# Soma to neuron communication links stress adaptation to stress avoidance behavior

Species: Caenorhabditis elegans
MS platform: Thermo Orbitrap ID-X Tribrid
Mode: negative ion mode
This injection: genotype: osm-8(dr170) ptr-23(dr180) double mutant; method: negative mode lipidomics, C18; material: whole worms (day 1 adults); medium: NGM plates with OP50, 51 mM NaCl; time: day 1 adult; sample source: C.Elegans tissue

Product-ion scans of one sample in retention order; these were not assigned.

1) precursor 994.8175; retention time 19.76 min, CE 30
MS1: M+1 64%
           #  Product m/z            I
======================================
           1      177.124         0.03
           2      267.233         0.32
           3      279.232         0.28
           4      280.237         0.06
           5      281.249         1.00
           6      282.253         0.08
           7      417.276         0.03
           8      497.822         0.04
           9      730.574         0.04
          10      994.812         0.65

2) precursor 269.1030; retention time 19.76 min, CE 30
           #  Product m/z            I
======================================
           1      140.531         1.00

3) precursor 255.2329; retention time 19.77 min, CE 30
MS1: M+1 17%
           #  Product m/z            I
======================================
           1      173.046         0.01
           2      255.233         1.00

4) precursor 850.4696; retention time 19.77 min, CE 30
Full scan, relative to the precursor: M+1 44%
           #  Product m/z            I
======================================
           1      158.292         0.94
           2      178.410         0.95
           3      224.829         1.00
           4      407.863         1.00

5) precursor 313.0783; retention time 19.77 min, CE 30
           #  Product m/z            I
======================================
           1       59.014         0.08
           2       74.991         0.03
           3       87.009         0.05
           4       91.022         1.00

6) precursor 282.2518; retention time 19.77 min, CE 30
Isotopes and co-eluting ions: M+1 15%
           #  Product m/z            I
======================================
           1       97.056         0.05
           2      154.936         0.05
           3      201.027         0.07
           4      216.866         0.06
           5      282.252         1.00

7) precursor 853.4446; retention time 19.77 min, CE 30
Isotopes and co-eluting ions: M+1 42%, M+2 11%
           #  Product m/z            I
======================================
           1      210.555         0.94
           2      574.860         1.00
           3      790.350         1.00

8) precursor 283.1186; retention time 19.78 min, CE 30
           #  Product m/z            I
======================================
           1      282.253         0.01
           2      283.198         0.01
           3      283.264         1.00
           4      283.347         0.01

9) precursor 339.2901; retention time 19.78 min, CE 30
           #  Product m/z            I
======================================
           1       57.965         0.10
           2       59.014         0.14
           3      119.009         0.11
           4      125.129         0.09
           5      273.721         0.12
           6      339.288         1.00

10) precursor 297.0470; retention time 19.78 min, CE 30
           #  Product m/z            I
======================================
           1       58.981         0.46
           2       59.014         1.00

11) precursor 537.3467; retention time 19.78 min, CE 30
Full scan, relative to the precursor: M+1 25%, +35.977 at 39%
           #  Product m/z            I
======================================
           1       59.014         1.00
           2       61.988         0.40
           3       76.776         0.26
           4       85.762         0.27
           5       91.190         0.26
           6      144.763         0.26
           7      207.373         0.25
           8      414.514         0.25
           9      477.329         0.32

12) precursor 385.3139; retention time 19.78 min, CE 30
           #  Product m/z            I
======================================
           1       52.974         0.36
           2       59.014         0.96
           3       87.008         0.42
           4      369.284         1.00

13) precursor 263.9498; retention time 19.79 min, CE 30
           #  Product m/z            I
======================================
           1       52.626         0.88
           2      243.960         1.00

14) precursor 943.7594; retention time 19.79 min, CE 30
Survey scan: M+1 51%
           #  Product m/z            I
======================================
           1      244.307         0.74
           2      389.227         1.00
           3      446.521         0.77
           4      452.227         0.80

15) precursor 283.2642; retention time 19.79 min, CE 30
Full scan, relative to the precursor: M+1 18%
           #  Product m/z            I
======================================
           1      283.198         0.01
           2      283.264         1.00
           3      283.329         0.01
           4      283.346         0.01

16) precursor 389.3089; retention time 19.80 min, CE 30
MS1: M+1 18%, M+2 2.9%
           #  Product m/z            I
======================================
           1       59.014         1.00

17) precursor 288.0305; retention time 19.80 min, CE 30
           #  Product m/z            I
======================================
           1       59.014         1.00
           2      185.963         0.06
           3      203.973         0.12
           4      227.973         0.17
           5      228.981         0.05

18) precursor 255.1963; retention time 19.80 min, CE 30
           #  Product m/z            I
======================================
           1       87.009         0.09
           2      255.199         1.00

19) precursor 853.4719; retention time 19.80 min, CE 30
           #  Product m/z            I
======================================
           1      128.546         0.89
           2      349.559         0.99
           3      474.725         1.00

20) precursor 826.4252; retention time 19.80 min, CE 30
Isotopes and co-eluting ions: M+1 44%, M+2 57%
           #  Product m/z            I
======================================
           1      147.777         0.93
           2      173.234         1.00
           3      400.889         0.92
           4      745.669         0.92
           5      770.337         0.93

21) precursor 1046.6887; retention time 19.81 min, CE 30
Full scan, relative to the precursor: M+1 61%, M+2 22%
           #  Product m/z            I
======================================
           1      255.233         1.00
           2      295.265         0.09
           3      301.218         0.11
           4      305.253         0.08
           5      309.377         0.08
           6      332.414         0.09
           7      345.362         0.09

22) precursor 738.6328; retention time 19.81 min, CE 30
           #  Product m/z            I
======================================
           1       83.717         0.44
           2       85.739         0.41
           3      342.215         0.43
           4      678.653         1.00

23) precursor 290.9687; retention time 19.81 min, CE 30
           #  Product m/z            I
======================================
           1       59.014         0.18
           2       61.988         1.00
           3      127.001         0.06
           4      183.914         0.06
           5      194.942         0.06

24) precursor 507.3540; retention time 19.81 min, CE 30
           #  Product m/z            I
======================================
           1       59.014         1.00
           2      104.450         0.48

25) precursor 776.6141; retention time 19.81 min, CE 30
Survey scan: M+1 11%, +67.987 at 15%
           #  Product m/z            I
======================================
           1      305.252         0.12
           2      361.135         0.14
           3      389.253         0.24
           4      715.586         0.16
           5      716.592         1.00
           6      717.591         0.15

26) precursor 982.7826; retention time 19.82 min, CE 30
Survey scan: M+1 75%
           #  Product m/z            I
======================================
           1      241.219         0.07
           2      253.216         0.09
           3      255.233         0.36
           4      267.233         0.93
           5      269.248         0.36
           6      281.249         1.00
           7      282.251         0.09
           8      295.265         0.07
           9      406.275         0.05
          10      982.784         0.55

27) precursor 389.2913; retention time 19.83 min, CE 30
           #  Product m/z            I
======================================
           1       59.014         1.00

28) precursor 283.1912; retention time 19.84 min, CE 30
           #  Product m/z            I
======================================
           1      283.199         0.01
           2      283.264         1.00

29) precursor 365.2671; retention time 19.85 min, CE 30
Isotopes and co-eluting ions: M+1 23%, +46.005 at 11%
           #  Product m/z            I
======================================
           1       59.014         0.15
           2       68.049         0.07
           3      283.227         0.15
           4      283.264         1.00
           5      365.268         0.16

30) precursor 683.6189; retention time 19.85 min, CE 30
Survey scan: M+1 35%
           #  Product m/z            I
======================================
           1       81.953         0.99
           2      100.568         0.97
           3      124.173         1.00
           4      185.831         0.92

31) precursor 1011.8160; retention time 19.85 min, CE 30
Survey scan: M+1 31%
           #  Product m/z            I
======================================
           1      176.117         0.13
           2      197.000         0.13
           3      281.249         1.00
           4      282.252         0.52
           5      283.262         0.34
           6      685.907         0.14
           7     1011.819         0.91

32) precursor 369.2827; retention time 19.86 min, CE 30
           #  Product m/z            I
======================================
           1       59.014         0.27
           2       99.009         0.27
           3      148.924         0.11
           4      217.846         0.12
           5      365.040         0.11
           6      369.283         1.00

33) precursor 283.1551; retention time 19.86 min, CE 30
           #  Product m/z            I
======================================
           1      283.198         0.01
           2      283.264         1.00

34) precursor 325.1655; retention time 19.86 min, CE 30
           #  Product m/z            I
======================================
           1      225.149         0.80
           2      281.211         1.00
           3      325.168         0.95

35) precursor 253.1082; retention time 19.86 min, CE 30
           #  Product m/z            I
======================================
           1       69.995         0.27
           2      160.949         0.25
           3      168.165         0.23
           4      171.102         0.40
           5      209.155         1.00

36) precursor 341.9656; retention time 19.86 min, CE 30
           #  Product m/z            I
======================================
           1       68.996         0.22
           2       86.190         0.10
           3      112.985         1.00
           4      149.444         0.12

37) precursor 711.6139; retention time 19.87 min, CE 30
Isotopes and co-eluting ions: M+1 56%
           #  Product m/z            I
======================================
           1       94.507         1.00
           2      242.870         0.81
           3      273.555         0.91
           4      276.782         0.92

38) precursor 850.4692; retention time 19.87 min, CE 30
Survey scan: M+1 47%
           #  Product m/z            I
======================================
           1       90.510         0.85
           2      119.209         0.83
           3      155.238         0.83
           4      703.262         0.90
           5      825.259         1.00

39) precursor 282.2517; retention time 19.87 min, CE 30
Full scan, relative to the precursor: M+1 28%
           #  Product m/z            I
======================================
           1       57.177         0.06
           2       62.324         0.06
           3       77.315         0.07
           4      193.746         0.07
           5      195.102         0.06
           6      282.252         1.00

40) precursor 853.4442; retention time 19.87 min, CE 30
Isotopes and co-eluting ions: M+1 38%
           #  Product m/z            I
======================================
           1      188.922         0.62
           2      218.841         0.68
           3      427.244         0.74
           4      458.747         0.68
           5      465.253         1.00
           6      702.509         0.68
           7      776.284         0.83

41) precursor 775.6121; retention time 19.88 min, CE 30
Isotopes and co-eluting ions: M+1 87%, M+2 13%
           #  Product m/z            I
======================================
           1      152.996         0.14
           2      204.964         0.07
           3      219.999         0.09
           4      303.233         0.16
           5      305.248         0.95
           6      306.252         0.19
           7      441.240         0.09
           8      715.592         1.00
           9      716.598         0.19
          10      741.579         0.07

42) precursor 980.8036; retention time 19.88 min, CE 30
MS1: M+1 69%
           #  Product m/z            I
======================================
           1      193.141         0.05
           2      267.235         0.07
           3      281.248         1.00
           4      282.253         0.10
           5      295.264         0.15
           6      716.561         0.07
           7      980.797         0.51

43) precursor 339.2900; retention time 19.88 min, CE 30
           #  Product m/z            I
======================================
           1       59.981         0.11
           2      109.055         0.11
           3      116.913         0.13
           4      339.288         1.00

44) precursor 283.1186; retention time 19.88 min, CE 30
           #  Product m/z            I
======================================
           1      282.253         0.01
           2      283.198         0.01
           3      283.264         1.00

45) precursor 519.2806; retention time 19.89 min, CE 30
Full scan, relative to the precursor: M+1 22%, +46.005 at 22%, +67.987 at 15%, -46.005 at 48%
           #  Product m/z            I
======================================
           1       59.014         1.00
           2      111.023         0.41
           3      112.986         0.40

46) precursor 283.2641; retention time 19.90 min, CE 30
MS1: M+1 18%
           #  Product m/z            I
======================================
           1      283.198         0.01
           2      283.264         1.00
           3      283.347         0.01

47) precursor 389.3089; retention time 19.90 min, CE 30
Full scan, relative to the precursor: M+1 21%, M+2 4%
           #  Product m/z            I
======================================
           1       59.014         1.00

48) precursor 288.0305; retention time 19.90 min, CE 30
           #  Product m/z            I
======================================
           1       59.014         1.00
           2      185.963         0.05
           3      203.973         0.12
           4      227.973         0.18
           5      228.980         0.04

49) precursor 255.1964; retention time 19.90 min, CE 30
           #  Product m/z            I
======================================
           1      173.045         0.13
           2      255.199         1.00

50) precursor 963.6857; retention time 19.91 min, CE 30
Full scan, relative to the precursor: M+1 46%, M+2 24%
           #  Product m/z            I
======================================
           1      221.155         0.82
           2      283.264         0.30
           3      963.690         1.00

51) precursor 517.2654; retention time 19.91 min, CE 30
           #  Product m/z            I
======================================
           1       59.014         1.00
           2       61.988         0.76
           3       97.066         0.81
           4      112.986         0.69
           5      164.040         0.62
           6      413.698         0.73
           7      515.370         0.75

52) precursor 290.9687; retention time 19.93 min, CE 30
           #  Product m/z            I
======================================
           1       54.024         0.05
           2       59.014         0.11
           3       61.988         1.00
           4      123.023         0.05

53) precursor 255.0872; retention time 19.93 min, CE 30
           #  Product m/z            I
======================================
           1      173.045         1.00

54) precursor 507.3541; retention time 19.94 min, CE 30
           #  Product m/z            I
======================================
           1       59.014         1.00
           2       61.989         0.27
           3      267.136         0.21
           4      318.035         0.27
           5      405.283         0.27
           6      405.990         0.22

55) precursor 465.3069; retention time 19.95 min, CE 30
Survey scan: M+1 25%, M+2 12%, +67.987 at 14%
           #  Product m/z            I
======================================
           1       59.014         1.00
           2       61.989         0.09
           3      142.174         0.05
           4      405.283         0.36
           5      444.322         0.06

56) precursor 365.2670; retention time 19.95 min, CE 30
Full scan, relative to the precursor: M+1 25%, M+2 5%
           #  Product m/z            I
======================================
           1       59.014         0.10
           2       95.959         0.08
           3      152.966         0.08
           4      283.264         1.00
           5      365.267         0.23

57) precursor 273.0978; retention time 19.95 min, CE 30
           #  Product m/z            I
======================================
           1       59.014         1.00
           2       87.009         0.54
           3      109.899         0.33
           4      125.129         0.33
           5      213.078         0.90
           6      273.100         0.81

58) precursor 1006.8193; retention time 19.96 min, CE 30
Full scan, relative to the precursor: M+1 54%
           #  Product m/z            I
======================================
           1      148.815         0.08
           2      279.234         0.17
           3      281.249         1.00
           4      336.267         0.07
           5      338.259         0.07
           6      507.499         0.08
           7     1006.814         0.54

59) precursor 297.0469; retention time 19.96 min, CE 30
           #  Product m/z            I
======================================
           1       65.930         0.57
           2      121.030         0.77
           3      125.868         0.50
           4      133.077         0.44
           5      215.092         0.65
           6      297.049         1.00

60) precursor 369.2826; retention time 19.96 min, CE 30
           #  Product m/z            I
======================================
           1       59.014         0.26
           2       99.009         0.14
           3      182.009         0.10
           4      369.284         1.00
